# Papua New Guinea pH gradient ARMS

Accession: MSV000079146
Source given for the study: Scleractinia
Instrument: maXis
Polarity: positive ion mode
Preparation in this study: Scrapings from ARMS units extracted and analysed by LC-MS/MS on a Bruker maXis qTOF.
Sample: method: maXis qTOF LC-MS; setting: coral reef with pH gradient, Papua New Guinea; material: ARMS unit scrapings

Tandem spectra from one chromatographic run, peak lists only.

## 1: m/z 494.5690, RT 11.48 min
158.967 = 8, 176.974 = 5, 192.114 = 9, 216.927 = 6, 226.950 = 20, 243.939 = 6,
251.198 = 9, 267.009 = 10, 270.309 = 6, 312.192 = 7, 383.168 = 6, 408.800 = 8,
453.304 = 6, 465.152 = 5, 491.311 = 6, 492.109 = 5, 492.305 = 10, 494.562 = 100

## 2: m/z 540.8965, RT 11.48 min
128.952 = 12, 129.986 = 35, 133.081 = 14, 158.962 = 21, 174.936 = 17, 200.951 = 100,
203.065 = 16, 209.105 = 14, 226.952 = 32, 239.111 = 18, 242.924 = 13, 270.975 = 12,
302.244 = 12, 362.920 = 13, 393.277 = 14, 429.197 = 17, 538.472 = 15, 538.591 = 27

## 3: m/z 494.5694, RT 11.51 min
123.044 = 8, 158.964 = 13, 226.950 = 6, 227.173 = 3, 231.053 = 9, 242.286 = 7,
249.061 = 5, 265.934 = 6, 302.210 = 10, 310.921 = 4, 357.241 = 5, 387.161 = 4,
388.168 = 4, 404.299 = 5, 490.461 = 5, 491.404 = 6, 492.327 = 5, 494.565 = 100

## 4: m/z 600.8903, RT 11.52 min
105.070 = 15, 158.963 = 61, 200.951 = 17, 201.131 = 17, 201.956 = 18, 226.951 = 100,
227.954 = 20, 257.192 = 13, 269.225 = 15, 362.925 = 92, 362.981 = 17, 363.915 = 14,
401.949 = 14, 430.917 = 46, 432.002 = 14, 498.897 = 39, 557.265 = 13, 566.884 = 23

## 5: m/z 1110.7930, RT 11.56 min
158.965 = 16, 226.949 = 100, 227.953 = 18, 242.930 = 16, 294.949 = 20, 362.919 = 31,
397.079 = 18, 430.926 = 23, 498.901 = 55, 566.884 = 26, 567.950 = 20, 634.879 = 23,
702.859 = 48, 838.833 = 29, 906.817 = 22, 907.842 = 24, 941.836 = 19, 1042.788 = 27

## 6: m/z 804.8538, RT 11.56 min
158.961 = 25, 174.939 = 14, 226.950 = 100, 227.957 = 12, 245.072 = 15, 362.924 = 39,
430.917 = 32, 431.926 = 18, 464.898 = 14, 498.899 = 24, 508.588 = 12, 522.602 = 17,
530.869 = 14, 566.879 = 20, 634.876 = 29, 760.827 = 14, 770.809 = 15, 802.616 = 13

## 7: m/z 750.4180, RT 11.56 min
90.977 = 8, 158.966 = 10, 216.918 = 11, 226.946 = 19, 286.951 = 8, 294.941 = 16,
320.995 = 10, 336.931 = 12, 341.020 = 14, 405.908 = 8, 430.907 = 11, 566.878 = 10,
683.587 = 13, 709.379 = 100, 710.238 = 8, 710.386 = 33, 711.381 = 39, 712.380 = 16

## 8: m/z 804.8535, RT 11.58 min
150.127 = 18, 158.965 = 35, 226.952 = 100, 234.111 = 16, 294.933 = 17, 295.130 = 21,
362.925 = 21, 378.890 = 17, 393.923 = 16, 430.909 = 49, 447.280 = 18, 462.873 = 18,
498.903 = 17, 598.286 = 18, 670.690 = 15, 702.863 = 29, 704.896 = 17, 761.853 = 16

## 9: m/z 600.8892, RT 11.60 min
105.086 = 6, 133.121 = 5, 158.990 = 17, 160.996 = 5, 226.989 = 100, 242.960 = 6,
250.199 = 6, 295.002 = 8, 311.983 = 7, 362.987 = 30, 430.402 = 10, 430.986 = 35,
432.004 = 7, 471.496 = 7, 502.962 = 6, 523.718 = 6, 566.988 = 6, 567.078 = 7

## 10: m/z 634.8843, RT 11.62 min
158.990 = 14, 226.988 = 100, 227.989 = 5, 228.989 = 3, 294.987 = 7, 362.986 = 14,
430.985 = 4, 498.989 = 2, 631.709 = 2

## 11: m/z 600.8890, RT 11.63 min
109.118 = 12, 158.990 = 41, 159.169 = 12, 195.143 = 15, 226.988 = 100, 227.994 = 13,
229.009 = 12, 258.949 = 14, 294.990 = 20, 362.987 = 51, 430.986 = 61, 431.988 = 16,
465.174 = 17, 498.978 = 22, 519.011 = 12, 566.980 = 14, 592.929 = 12, 598.452 = 13

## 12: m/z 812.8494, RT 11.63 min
150.153 = 100, 193.149 = 21, 226.988 = 46, 243.984 = 24, 365.995 = 18, 404.995 = 22,
407.032 = 21, 445.095 = 24, 470.008 = 58, 472.987 = 26, 475.026 = 19, 538.011 = 40,
540.985 = 51, 543.002 = 18, 547.585 = 19, 606.009 = 32, 608.984 = 29, 745.547 = 19

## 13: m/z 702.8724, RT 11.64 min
158.973 = 22, 226.967 = 100, 227.009 = 4, 227.968 = 10, 251.160 = 3, 294.958 = 14,
362.952 = 36, 363.958 = 7, 430.945 = 14, 449.367 = 3, 478.854 = 3, 489.421 = 3,
498.939 = 5, 566.930 = 4, 633.587 = 3, 660.524 = 3, 688.627 = 3, 699.507 = 3

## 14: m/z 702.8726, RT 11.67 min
90.995 = 3, 159.004 = 10, 223.913 = 3, 227.008 = 100, 228.011 = 8, 229.007 = 2,
295.017 = 13, 296.011 = 4, 305.049 = 3, 363.018 = 40, 364.026 = 7, 365.024 = 4,
431.026 = 7, 437.295 = 4, 499.024 = 4, 564.683 = 3, 567.050 = 3, 635.027 = 2

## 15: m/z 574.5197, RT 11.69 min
159.022 = 23, 216.994 = 21, 227.026 = 34, 244.025 = 27, 269.044 = 25, 299.024 = 29,
342.339 = 25, 363.054 = 24, 376.340 = 73, 378.345 = 25, 379.058 = 24, 420.342 = 100,
421.352 = 29, 422.353 = 60, 503.058 = 21, 505.427 = 25, 516.568 = 28, 572.698 = 27

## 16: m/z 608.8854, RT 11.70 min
130.033 = 27, 159.017 = 34, 198.037 = 40, 201.019 = 100, 202.017 = 16, 227.027 = 42,
228.042 = 14, 266.052 = 35, 267.085 = 19, 299.163 = 19, 334.077 = 17, 337.043 = 37,
363.051 = 16, 363.111 = 16, 467.045 = 16, 551.477 = 15, 606.782 = 19, 607.107 = 15

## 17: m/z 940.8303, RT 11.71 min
150.177 = 17, 227.027 = 100, 232.980 = 19, 363.053 = 44, 431.065 = 20, 433.103 = 20,
499.060 = 20, 567.081 = 20, 600.708 = 16, 635.099 = 21, 636.107 = 16, 669.122 = 16,
703.122 = 22, 742.160 = 21, 803.129 = 17, 808.338 = 16, 839.135 = 24, 870.955 = 18

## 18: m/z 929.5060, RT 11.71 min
159.016 = 26, 227.030 = 79, 243.018 = 19, 261.191 = 18, 295.038 = 16, 363.056 = 26,
431.065 = 28, 522.778 = 20, 567.076 = 21, 571.074 = 18, 618.395 = 18, 646.532 = 17,
650.420 = 54, 651.420 = 100, 652.424 = 33, 653.431 = 40, 669.817 = 19, 803.535 = 17

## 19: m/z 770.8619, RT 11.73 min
157.152 = 4, 159.016 = 12, 227.026 = 47, 228.037 = 5, 295.036 = 11, 363.053 = 53,
364.054 = 8, 431.063 = 100, 432.069 = 17, 499.074 = 37, 500.076 = 12, 567.091 = 33,
567.179 = 6, 575.731 = 4, 609.084 = 4, 635.094 = 18, 703.105 = 15, 767.861 = 5

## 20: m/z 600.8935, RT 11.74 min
159.020 = 35, 201.020 = 15, 227.029 = 100, 228.035 = 23, 266.048 = 14, 273.321 = 17,
295.041 = 62, 329.349 = 17, 361.288 = 13, 363.050 = 71, 364.059 = 12, 431.061 = 59,
448.060 = 13, 499.068 = 32, 562.053 = 15, 567.084 = 32, 584.755 = 15, 598.719 = 16

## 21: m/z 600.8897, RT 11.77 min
159.023 = 26, 160.020 = 12, 227.027 = 100, 228.029 = 12, 295.040 = 23, 307.008 = 13,
311.304 = 13, 327.051 = 14, 363.051 = 71, 397.054 = 12, 397.387 = 12, 431.064 = 34,
433.102 = 20, 465.379 = 19, 499.073 = 17, 499.171 = 12, 530.563 = 11, 559.568 = 12

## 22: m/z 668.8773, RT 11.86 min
158.962 = 31, 159.127 = 11, 226.950 = 100, 277.262 = 11, 294.940 = 11, 362.925 = 68,
393.898 = 12, 394.877 = 12, 430.912 = 70, 432.775 = 11, 447.897 = 14, 498.896 = 12,
566.883 = 26, 568.891 = 11, 600.554 = 16, 602.165 = 11, 634.872 = 17, 666.570 = 32

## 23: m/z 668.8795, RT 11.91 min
158.972 = 18, 160.979 = 18, 200.963 = 20, 214.107 = 26, 226.963 = 61, 294.963 = 22,
362.951 = 100, 363.965 = 19, 378.916 = 21, 386.082 = 23, 430.947 = 63, 463.082 = 19,
498.940 = 33, 566.943 = 35, 665.492 = 22, 665.595 = 31, 666.579 = 28, 666.622 = 20

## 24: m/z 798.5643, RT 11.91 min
94.069 = 5, 106.954 = 5, 119.084 = 4, 136.121 = 100, 137.122 = 14, 158.981 = 5,
226.964 = 14, 256.861 = 5, 265.990 = 4, 336.950 = 4, 362.951 = 6, 430.940 = 4,
438.224 = 4, 488.901 = 6, 605.942 = 7, 608.467 = 4, 685.478 = 11, 686.484 = 8

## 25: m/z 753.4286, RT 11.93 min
158.983 = 8, 226.974 = 17, 265.992 = 9, 299.177 = 5, 359.253 = 5, 362.962 = 8,
401.976 = 8, 404.959 = 5, 417.019 = 5, 430.954 = 5, 435.277 = 5, 685.512 = 100,
686.514 = 47, 687.525 = 12, 709.461 = 12, 710.457 = 9, 711.468 = 6, 751.563 = 5

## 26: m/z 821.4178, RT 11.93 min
147.128 = 17, 155.168 = 16, 158.979 = 26, 161.122 = 16, 174.955 = 15, 201.183 = 16,
226.979 = 37, 312.265 = 15, 362.954 = 19, 363.032 = 15, 414.985 = 16, 430.958 = 39,
447.958 = 17, 462.921 = 24, 472.945 = 16, 685.511 = 100, 686.505 = 42, 687.511 = 15

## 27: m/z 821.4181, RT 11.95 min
155.182 = 17, 158.987 = 29, 190.112 = 14, 226.988 = 39, 305.012 = 16, 326.948 = 16,
430.970 = 14, 449.271 = 14, 470.000 = 15, 566.970 = 19, 570.945 = 16, 605.968 = 16,
606.003 = 14, 685.536 = 100, 686.552 = 64, 687.557 = 23, 752.649 = 17, 754.676 = 17

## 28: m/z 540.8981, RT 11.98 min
130.012 = 18, 133.011 = 17, 158.991 = 34, 198.011 = 63, 200.016 = 17, 200.990 = 100,
207.133 = 17, 226.990 = 20, 243.996 = 16, 257.312 = 16, 266.014 = 20, 282.326 = 16,
385.260 = 22, 433.343 = 16, 453.490 = 20, 520.694 = 21, 537.736 = 16, 538.702 = 20

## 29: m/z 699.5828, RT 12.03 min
131.021 = 3, 159.007 = 15, 201.003 = 4, 216.979 = 3, 218.977 = 3, 227.012 = 100,
295.021 = 12, 337.039 = 3, 343.089 = 3, 361.127 = 3, 363.028 = 20, 364.033 = 7,
419.181 = 3, 420.996 = 5, 431.037 = 23, 500.057 = 4, 559.554 = 3, 629.706 = 3

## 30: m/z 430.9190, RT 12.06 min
91.010 = 5, 120.948 = 5, 148.981 = 5, 149.003 = 4, 158.071 = 6, 159.017 = 100,
159.073 = 5, 160.016 = 5, 161.022 = 6, 164.954 = 6, 177.034 = 5, 227.025 = 43,
232.119 = 12, 233.115 = 8, 237.183 = 5, 293.217 = 6, 294.271 = 5, 317.214 = 6

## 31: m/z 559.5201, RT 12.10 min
159.015 = 21, 201.014 = 18, 216.993 = 46, 218.007 = 15, 218.985 = 18, 219.128 = 17,
220.022 = 24, 223.162 = 16, 227.030 = 100, 277.146 = 19, 291.201 = 16, 299.010 = 20,
303.062 = 16, 367.031 = 33, 389.416 = 19, 425.411 = 16, 493.582 = 18, 557.544 = 17

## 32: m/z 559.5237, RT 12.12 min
122.128 = 21, 158.999 = 49, 216.968 = 44, 227.004 = 100, 230.986 = 22, 240.027 = 19,
276.201 = 25, 285.181 = 23, 311.226 = 21, 330.944 = 26, 338.247 = 25, 357.231 = 20,
395.260 = 20, 501.085 = 17, 503.000 = 20, 515.345 = 21, 536.377 = 20, 537.659 = 22

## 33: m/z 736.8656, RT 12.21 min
159.016 = 14, 227.028 = 100, 228.030 = 18, 295.047 = 9, 363.049 = 62, 431.061 = 55,
463.041 = 9, 465.379 = 9, 499.068 = 35, 563.651 = 9, 567.088 = 9, 588.782 = 9,
635.106 = 17, 665.742 = 37, 665.832 = 10, 666.742 = 29, 703.113 = 28, 733.878 = 9

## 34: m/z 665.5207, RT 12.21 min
159.015 = 36, 199.053 = 14, 202.021 = 13, 225.175 = 13, 227.028 = 100, 243.013 = 14,
266.044 = 18, 322.351 = 13, 361.388 = 33, 363.056 = 41, 383.386 = 13, 384.375 = 24,
398.366 = 15, 431.059 = 20, 465.367 = 15, 529.163 = 14, 557.256 = 15, 567.084 = 24

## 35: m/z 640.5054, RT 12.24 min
159.018 = 17, 171.176 = 14, 175.000 = 19, 176.017 = 15, 227.028 = 46, 235.078 = 19,
266.061 = 26, 301.310 = 19, 327.340 = 14, 335.380 = 16, 367.150 = 18, 414.427 = 20,
437.330 = 22, 505.377 = 17, 634.096 = 14, 636.609 = 18, 637.736 = 86, 638.742 = 100

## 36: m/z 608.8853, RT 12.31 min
130.016 = 19, 135.038 = 24, 159.006 = 30, 174.989 = 13, 185.194 = 20, 201.004 = 100,
202.010 = 14, 208.997 = 15, 209.127 = 14, 227.010 = 59, 242.989 = 17, 243.092 = 13,
266.031 = 38, 271.049 = 26, 293.302 = 15, 337.006 = 18, 363.028 = 24, 521.098 = 12

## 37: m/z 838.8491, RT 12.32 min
158.999 = 22, 227.001 = 58, 228.001 = 9, 242.981 = 7, 266.022 = 7, 295.007 = 18,
363.012 = 100, 364.016 = 7, 431.014 = 100, 431.107 = 8, 433.014 = 10, 499.018 = 36,
500.023 = 7, 567.023 = 20, 635.039 = 17, 703.037 = 14, 771.039 = 7, 773.047 = 5

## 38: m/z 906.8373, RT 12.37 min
158.987 = 19, 226.986 = 75, 227.018 = 8, 276.986 = 7, 294.985 = 9, 362.984 = 92,
363.992 = 12, 383.341 = 7, 430.984 = 100, 431.991 = 10, 498.985 = 59, 499.994 = 7,
566.976 = 25, 634.977 = 12, 635.044 = 8, 702.979 = 12, 770.987 = 8, 839.098 = 7

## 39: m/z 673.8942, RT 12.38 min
118.016 = 18, 130.008 = 16, 140.088 = 16, 158.990 = 43, 198.011 = 19, 200.984 = 48,
226.989 = 100, 265.903 = 18, 266.004 = 52, 336.981 = 26, 346.350 = 18, 384.304 = 17,
399.222 = 18, 404.988 = 16, 430.981 = 15, 473.010 = 16, 603.994 = 19, 671.712 = 25

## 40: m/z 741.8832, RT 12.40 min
130.003 = 19, 197.993 = 18, 200.975 = 50, 226.976 = 100, 244.945 = 22, 265.995 = 63,
294.971 = 20, 336.971 = 52, 375.307 = 20, 401.987 = 32, 402.983 = 20, 404.963 = 28,
430.978 = 24, 431.970 = 19, 470.000 = 18, 498.951 = 26, 499.958 = 19, 673.396 = 18

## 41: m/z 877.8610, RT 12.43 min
158.977 = 29, 200.782 = 23, 226.974 = 84, 307.978 = 24, 362.959 = 42, 401.985 = 24,
402.973 = 21, 404.960 = 23, 430.955 = 100, 469.970 = 46, 472.928 = 40, 472.959 = 25,
498.962 = 22, 541.942 = 21, 593.335 = 29, 595.328 = 22, 873.659 = 51, 874.661 = 61

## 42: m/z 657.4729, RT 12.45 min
158.971 = 16, 226.963 = 62, 232.907 = 12, 265.975 = 14, 269.012 = 13, 291.016 = 11,
313.284 = 12, 335.274 = 12, 336.945 = 17, 355.301 = 12, 366.930 = 12, 404.955 = 13,
588.566 = 67, 589.515 = 100, 590.519 = 38, 593.514 = 11, 654.541 = 12, 655.632 = 12

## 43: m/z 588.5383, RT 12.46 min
158.967 = 100, 159.971 = 53, 197.978 = 51, 200.958 = 88, 226.955 = 86, 251.018 = 51,
252.970 = 55, 264.268 = 60, 265.966 = 73, 270.978 = 51, 294.772 = 49, 313.280 = 53,
333.245 = 47, 336.935 = 54, 345.106 = 54, 347.031 = 47, 363.251 = 60, 530.557 = 49

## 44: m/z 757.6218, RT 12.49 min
158.963 = 17, 216.928 = 14, 226.955 = 59, 262.871 = 13, 265.141 = 16, 352.897 = 17,
352.924 = 15, 370.906 = 17, 404.906 = 24, 420.881 = 14, 430.917 = 18, 477.099 = 14,
498.909 = 14, 673.918 = 16, 691.544 = 28, 719.638 = 14, 755.448 = 18, 757.619 = 100

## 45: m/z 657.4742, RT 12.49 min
158.959 = 19, 216.923 = 20, 226.951 = 36, 253.093 = 12, 265.966 = 16, 336.934 = 18,
362.908 = 14, 401.956 = 12, 430.916 = 13, 451.166 = 14, 472.896 = 18, 521.456 = 12,
588.535 = 40, 589.491 = 100, 589.547 = 18, 590.488 = 35, 591.552 = 12, 655.535 = 30

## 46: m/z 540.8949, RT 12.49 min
129.986 = 54, 136.007 = 13, 158.971 = 15, 197.972 = 17, 200.953 = 100, 219.959 = 17,
226.956 = 27, 242.920 = 17, 243.932 = 13, 265.963 = 26, 266.991 = 13, 267.961 = 14,
270.987 = 18, 275.124 = 17, 282.311 = 13, 287.096 = 19, 287.956 = 19, 407.135 = 15

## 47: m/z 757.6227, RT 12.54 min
105.071 = 8, 158.966 = 9, 226.954 = 38, 265.986 = 9, 352.900 = 11, 362.935 = 16,
363.945 = 8, 405.296 = 9, 417.109 = 10, 420.891 = 13, 430.915 = 10, 469.926 = 14,
532.864 = 9, 540.879 = 9, 605.924 = 9, 692.590 = 8, 752.566 = 8, 757.623 = 100

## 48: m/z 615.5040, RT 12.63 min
149.022 = 22, 158.963 = 43, 195.102 = 24, 200.952 = 44, 216.924 = 22, 226.952 = 46,
240.184 = 19, 265.966 = 26, 303.232 = 24, 304.234 = 19, 313.277 = 48, 364.941 = 21,
383.883 = 19, 398.943 = 21, 401.176 = 21, 435.904 = 21, 596.491 = 20, 615.503 = 100

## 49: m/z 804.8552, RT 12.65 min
135.051 = 13, 158.966 = 16, 226.953 = 100, 242.927 = 16, 294.938 = 29, 362.928 = 18,
430.921 = 57, 463.031 = 13, 468.917 = 11, 498.910 = 21, 500.910 = 13, 522.592 = 16,
566.896 = 28, 603.125 = 12, 634.883 = 17, 679.539 = 11, 737.633 = 13, 801.597 = 12

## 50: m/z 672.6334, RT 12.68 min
136.117 = 9, 158.964 = 23, 159.962 = 9, 197.983 = 20, 200.951 = 20, 226.953 = 100,
227.965 = 8, 228.967 = 8, 251.122 = 11, 265.965 = 46, 266.964 = 11, 266.996 = 9,
294.944 = 10, 336.930 = 13, 352.893 = 10, 362.931 = 16, 583.565 = 9, 672.638 = 32

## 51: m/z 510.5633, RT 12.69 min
129.988 = 8, 195.107 = 7, 200.959 = 7, 226.952 = 16, 242.279 = 8, 254.284 = 17,
258.292 = 8, 282.313 = 16, 296.329 = 10, 309.127 = 11, 345.087 = 8, 360.136 = 8,
393.942 = 9, 443.327 = 7, 492.567 = 11, 493.547 = 9, 508.566 = 7, 510.567 = 100

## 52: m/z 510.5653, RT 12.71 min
90.978 = 7, 109.104 = 7, 158.967 = 9, 164.065 = 10, 252.895 = 11, 254.286 = 15,
258.283 = 8, 282.315 = 8, 286.312 = 7, 342.254 = 8, 373.181 = 7, 394.452 = 9,
468.198 = 8, 492.553 = 15, 492.563 = 16, 493.545 = 10, 508.591 = 11, 510.564 = 100

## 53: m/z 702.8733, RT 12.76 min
129.988 = 2, 158.965 = 19, 226.953 = 100, 227.962 = 3, 294.941 = 11, 362.932 = 32,
363.931 = 2, 430.922 = 14, 498.911 = 3, 566.897 = 3

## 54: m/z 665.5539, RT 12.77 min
158.962 = 22, 200.954 = 10, 216.924 = 13, 226.953 = 100, 243.934 = 11, 254.251 = 11,
362.932 = 57, 430.916 = 29, 431.929 = 9, 462.389 = 12, 498.906 = 11, 540.907 = 11,
556.872 = 10, 573.846 = 10, 631.681 = 10, 662.654 = 9, 663.479 = 15, 665.554 = 65

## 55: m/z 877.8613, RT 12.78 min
158.967 = 48, 226.954 = 94, 265.960 = 21, 294.941 = 41, 333.956 = 21, 336.926 = 34,
362.932 = 32, 404.910 = 34, 430.919 = 100, 431.924 = 21, 469.930 = 49, 472.912 = 55,
537.923 = 27, 538.923 = 21, 540.897 = 34, 566.890 = 28, 605.919 = 32, 723.325 = 21

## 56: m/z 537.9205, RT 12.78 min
123.118 = 32, 129.990 = 75, 158.965 = 66, 165.089 = 21, 197.976 = 41, 200.951 = 100,
221.977 = 21, 226.952 = 55, 265.965 = 24, 266.967 = 25, 312.946 = 24, 331.159 = 21,
362.934 = 26, 362.978 = 27, 395.179 = 21, 533.195 = 23, 535.494 = 23, 535.606 = 22

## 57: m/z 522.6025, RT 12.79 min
135.936 = 2, 158.964 = 2, 169.084 = 2, 185.982 = 2, 200.956 = 2, 226.954 = 2,
270.313 = 3, 271.322 = 3, 277.209 = 2, 294.933 = 2, 387.164 = 2, 389.177 = 2,
390.167 = 2, 453.268 = 3, 503.131 = 2, 506.305 = 3, 519.353 = 3, 522.605 = 100

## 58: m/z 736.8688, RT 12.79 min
158.968 = 37, 226.954 = 100, 294.937 = 25, 328.896 = 14, 362.930 = 83, 366.909 = 14,
430.919 = 89, 431.928 = 15, 447.923 = 15, 498.907 = 20, 566.897 = 20, 634.892 = 17,
635.880 = 15, 665.444 = 16, 665.537 = 13, 666.552 = 20, 672.636 = 22, 702.877 = 46

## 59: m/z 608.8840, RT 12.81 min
158.971 = 19, 174.941 = 13, 200.954 = 58, 226.952 = 56, 263.182 = 16, 265.965 = 31,
266.963 = 13, 333.976 = 16, 336.931 = 100, 337.927 = 14, 337.992 = 16, 362.931 = 57,
404.920 = 15, 420.918 = 13, 447.915 = 15, 542.111 = 16, 576.862 = 18, 606.507 = 14

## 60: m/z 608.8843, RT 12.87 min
158.971 = 20, 200.953 = 53, 226.952 = 57, 227.959 = 22, 242.923 = 16, 265.964 = 20,
266.969 = 15, 271.978 = 14, 294.944 = 16, 336.931 = 100, 362.930 = 23, 404.921 = 22,
406.924 = 14, 430.922 = 27, 446.900 = 15, 447.910 = 14, 472.898 = 19, 474.977 = 14

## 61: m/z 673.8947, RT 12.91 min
129.988 = 64, 136.111 = 33, 137.127 = 28, 158.968 = 18, 174.944 = 20, 200.956 = 67,
226.955 = 100, 265.967 = 81, 283.977 = 18, 333.965 = 19, 336.934 = 56, 337.936 = 17,
362.934 = 25, 430.927 = 31, 443.976 = 17, 468.206 = 18, 608.126 = 21, 615.407 = 18

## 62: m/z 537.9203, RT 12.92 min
123.119 = 35, 129.990 = 32, 130.991 = 42, 133.103 = 25, 158.969 = 48, 197.982 = 21,
200.226 = 18, 200.957 = 76, 208.143 = 21, 226.954 = 100, 233.094 = 18, 265.969 = 52,
271.121 = 17, 282.320 = 26, 283.160 = 22, 303.982 = 18, 334.269 = 21, 434.898 = 22

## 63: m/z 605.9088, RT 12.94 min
105.118 = 17, 129.998 = 32, 158.975 = 15, 173.090 = 17, 200.965 = 100, 226.964 = 76,
242.940 = 21, 265.982 = 44, 277.199 = 15, 294.952 = 19, 358.065 = 15, 377.967 = 15,
378.954 = 20, 395.191 = 17, 434.908 = 14, 503.920 = 17, 602.599 = 15, 603.611 = 16

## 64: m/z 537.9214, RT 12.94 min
119.095 = 25, 120.099 = 25, 129.995 = 77, 132.001 = 25, 133.107 = 28, 150.146 = 33,
158.977 = 71, 174.975 = 29, 200.967 = 100, 214.123 = 27, 226.961 = 37, 230.945 = 31,
239.970 = 28, 242.948 = 28, 263.111 = 27, 265.986 = 71, 362.962 = 27, 536.364 = 29

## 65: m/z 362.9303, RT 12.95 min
90.989 = 35, 139.009 = 14, 153.120 = 3, 158.981 = 100, 159.983 = 11, 161.050 = 6,
221.144 = 7, 226.978 = 28, 230.089 = 11, 232.083 = 36, 240.081 = 14, 242.081 = 6,
253.108 = 10, 295.997 = 6, 350.218 = 12, 358.268 = 5, 359.815 = 6, 361.248 = 10

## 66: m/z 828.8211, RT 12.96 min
135.125 = 17, 158.981 = 39, 226.977 = 100, 336.963 = 32, 352.940 = 24, 362.970 = 31,
393.193 = 20, 422.924 = 25, 430.964 = 41, 448.965 = 17, 472.967 = 29, 473.940 = 16,
488.907 = 22, 540.959 = 22, 566.974 = 18, 608.938 = 27, 676.935 = 17, 713.041 = 17

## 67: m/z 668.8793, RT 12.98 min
107.985 = 7, 158.989 = 18, 200.987 = 7, 226.986 = 100, 271.018 = 6, 294.985 = 8,
362.984 = 42, 430.982 = 31, 431.981 = 16, 475.326 = 6, 490.966 = 6, 498.981 = 16,
566.983 = 18, 567.984 = 8, 634.973 = 9, 665.653 = 19, 666.655 = 17, 666.759 = 6

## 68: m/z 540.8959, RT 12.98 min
130.005 = 11, 158.989 = 11, 200.983 = 100, 201.982 = 10, 226.987 = 60, 230.957 = 10,
243.978 = 9, 266.003 = 19, 271.014 = 12, 291.198 = 9, 294.992 = 12, 299.051 = 10,
336.976 = 40, 354.942 = 10, 379.386 = 10, 537.695 = 13, 538.401 = 11, 538.685 = 47

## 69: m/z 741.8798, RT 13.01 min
158.984 = 28, 200.979 = 42, 226.982 = 100, 228.987 = 16, 265.999 = 42, 294.981 = 51,
334.001 = 17, 336.975 = 56, 337.036 = 17, 362.973 = 27, 401.987 = 32, 403.082 = 19,
430.964 = 27, 469.987 = 32, 472.970 = 16, 583.960 = 20, 649.000 = 17, 672.730 = 36

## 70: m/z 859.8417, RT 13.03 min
158.970 = 17, 226.961 = 100, 227.973 = 35, 265.970 = 16, 323.155 = 16, 362.964 = 21,
430.928 = 19, 444.183 = 14, 448.921 = 25, 469.957 = 15, 498.931 = 24, 515.895 = 19,
540.903 = 17, 583.907 = 20, 585.786 = 16, 653.902 = 16, 770.886 = 15, 812.882 = 17

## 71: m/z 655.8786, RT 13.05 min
90.986 = 22, 124.026 = 24, 200.966 = 24, 226.970 = 100, 227.985 = 22, 265.988 = 56,
316.160 = 24, 336.960 = 25, 362.962 = 45, 401.956 = 23, 404.959 = 26, 430.953 = 64,
448.948 = 24, 472.947 = 40, 502.922 = 23, 566.932 = 33, 631.010 = 27, 653.598 = 23

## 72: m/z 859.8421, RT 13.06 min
133.003 = 18, 158.977 = 39, 189.072 = 16, 226.974 = 100, 228.980 = 27, 292.815 = 16,
362.961 = 43, 430.951 = 34, 431.960 = 20, 472.939 = 15, 498.963 = 16, 543.079 = 20,
566.925 = 18, 566.940 = 26, 634.935 = 19, 657.199 = 17, 857.654 = 17, 857.747 = 21

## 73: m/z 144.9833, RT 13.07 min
103.985 = 23, 104.985 = 11, 105.982 = 15, 121.999 = 100, 123.940 = 18, 123.998 = 27,
125.855 = 7, 131.998 = 35, 133.991 = 12, 135.140 = 12

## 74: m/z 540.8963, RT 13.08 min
91.002 = 9, 107.998 = 7, 130.020 = 6, 159.006 = 10, 160.011 = 11, 174.992 = 8,
201.007 = 100, 202.011 = 7, 203.039 = 7, 227.016 = 26, 243.010 = 10, 311.024 = 9,
337.002 = 9, 337.029 = 8, 494.442 = 7, 502.477 = 9, 508.676 = 9, 538.738 = 8
